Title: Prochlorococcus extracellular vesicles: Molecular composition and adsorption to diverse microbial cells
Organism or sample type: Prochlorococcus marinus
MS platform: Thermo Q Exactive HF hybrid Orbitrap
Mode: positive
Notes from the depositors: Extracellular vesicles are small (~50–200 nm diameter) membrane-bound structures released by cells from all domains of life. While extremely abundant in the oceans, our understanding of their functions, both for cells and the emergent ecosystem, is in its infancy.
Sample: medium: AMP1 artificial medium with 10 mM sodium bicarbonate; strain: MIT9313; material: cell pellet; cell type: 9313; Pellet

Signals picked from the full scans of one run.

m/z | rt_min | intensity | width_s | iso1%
215.070 | 7.89 | 1.6e5 | 18 | -
469.323 | 7.91 | 4.0e5 | 4 | -
117.758 | 7.92 | 5.4e5 | 12 | -
198.059 | 7.92 | 4.5e5 | 11 | -
227.087 | 7.92 | 1.4e5 | 12 | -
133.099 | 7.94 | 5.2e5 | 16 | -
259.153 | 7.94 | 3.6e5 | 5 | -
118.034 | 7.95 | 4.6e5 | 8 | -
118.135 | 7.95 | 3.7e5 | 6 | -
229.166 | 7.95 | 1.4e5 | 9 | -
165.071 | 7.97 | 4.5e5 | 49 | -
118.117 | 7.97 | 3.4e5 | 6 | -
220.177 | 7.97 | 1.1e5 | 6 | -
118.020 | 7.98 | 4.4e5 | 6 | -
180.061 | 7.98 | 3.2e5 | 6 | -
86.097 | 7.98 | 2.8e5 | 19 | -
158.040 | 7.98 | 2.5e5 | 7 | -
274.187 | 7.98 | 1.3e5 | 16 | -
105.043 | 8.01 | 2.4e5 | 7 | -
266.223 | 8.03 | 2.4e5 | 86 | -
230.140 | 8.03 | 1.8e5 | 52 | -
224.066 | 8.03 | 1.7e5 | 7 | -
219.134 | 8.03 | 1.6e5 | 7 | -
225.207 | 8.05 | 5.1e5 | 52 | -
148.097 | 8.05 | 3.8e5 | 73 | -
177.113 | 8.05 | 1.7e5 | 67 | -
136.051 | 8.06 | 1.7e5 | 11 | -
220.170 | 8.06 | 9.7e4 | 4 | -
117.066 | 8.08 | 1.8e5 | 42 | -
95.024 | 8.08 | 9.4e4 | 58 | -
394.353 | 8.08 | 8.3e4 | 48 | -
220.118 | 8.09 | 1.5e5 | 18 | -
452.147 | 8.09 | 1.2e5 | 19 | -
117.759 | 8.09 | 1.1e5 | 4 | -
391.094 | 8.11 | 4.2e5 | 27 | -
531.201 | 8.11 | 2.8e5 | 25 | -
150.103 | 8.11 | 2.4e5 | 59 | -
143.120 | 8.11 | 1.7e5 | 40 | -
197.008 | 8.11 | 1.3e5 | 25 | -
120.973 | 8.11 | 9.8e4 | 18 | -
101.116 | 8.11 | 8.3e4 | 46 | -
161.092 | 8.11 | 7.7e4 | 4 | -
234.918 | 8.11 | 7.5e4 | 13 | -
252.144 | 8.11 | 6.6e4 | 6 | -
479.187 | 8.11 | 6.0e4 | 16 | -
168.025 | 8.11 | 6.0e4 | 13 | -
126.103 | 8.13 | 3.4e5 | 42 | -
142.119 | 8.13 | 2.5e5 | 13 | -
139.050 | 8.13 | 2.4e5 | 12 | -
99.067 | 8.13 | 1.1e5 | 74 | -
122.547 | 8.13 | 7.9e4 | 8 | -
331.223 | 8.13 | 7.7e4 | 11 | -
226.211 | 8.13 | 7.5e4 | 47 | -
96.064 | 8.13 | 6.9e4 | 31 | -
124.076 | 8.13 | 6.9e4 | 46 | -
273.147 | 8.13 | 6.2e4 | 6 | -
150.059 | 8.13 | 5.8e4 | 5 | -
537.166 | 8.13 | 5.5e4 | 10 | -
125.038 | 8.14 | 6.1e5 | 44 | -
118.123 | 8.14 | 4.1e5 | 104 | -
109.076 | 8.14 | 3.3e5 | 43 | -
178.072 | 8.14 | 3.1e5 | 14 | -
118.419 | 8.14 | 2.4e5 | 5 | -
86.061 | 8.14 | 2.3e5 | 64 | -
99.092 | 8.14 | 1.3e5 | 52 | -
170.129 | 8.14 | 9.4e4 | 49 | -
151.087 | 8.14 | 9.2e4 | 36 | -
121.076 | 8.14 | 7.2e4 | 8 | -
153.113 | 8.14 | 6.9e4 | 47 | -
212.164 | 8.14 | 6.9e4 | 45 | -
118.135 | 8.14 | 6.5e4 | 9 | -
127.087 | 8.16 | 4.1e5 | 78 | -
137.082 | 8.16 | 3.9e5 | 69 | -
244.264 | 8.16 | 3.9e5 | 58 | -
275.091 | 8.16 | 3.8e5 | 60 | 20
88.051 | 8.16 | 3.7e5 | 16 | -
125.108 | 8.16 | 3.3e5 | 69 | -
151.098 | 8.16 | 3.3e5 | 63 | -
209.052 | 8.16 | 2.4e5 | 26 | -
133.105 | 8.16 | 2.2e5 | 74 | -
128.082 | 8.16 | 2.2e5 | 57 | -
115.087 | 8.16 | 2.1e5 | 44 | -
148.087 | 8.16 | 1.9e5 | 73 | -
179.093 | 8.16 | 1.8e5 | 64 | -
217.118 | 8.16 | 1.8e5 | 22 | -
145.097 | 8.16 | 1.5e5 | 52 | -
157.108 | 8.16 | 1.3e5 | 43 | -
219.989 | 8.16 | 1.3e5 | 15 | -
181.108 | 8.16 | 1.3e5 | 52 | -
113.082 | 8.16 | 1.2e5 | 51 | -
167.154 | 8.16 | 1.1e5 | 51 | -
155.129 | 8.16 | 9.7e4 | 49 | -
405.199 | 8.16 | 8.4e4 | 14 | -
111.075 | 8.16 | 8.3e4 | 12 | -
182.190 | 8.16 | 8.1e4 | 53 | -
161.999 | 8.16 | 7.8e4 | 15 | -
170.117 | 8.16 | 6.1e4 | 7 | -
87.056 | 8.17 | 3.8e5 | 60 | -
102.067 | 8.17 | 2.6e5 | 54 | -
139.098 | 8.17 | 2.6e5 | 58 | -
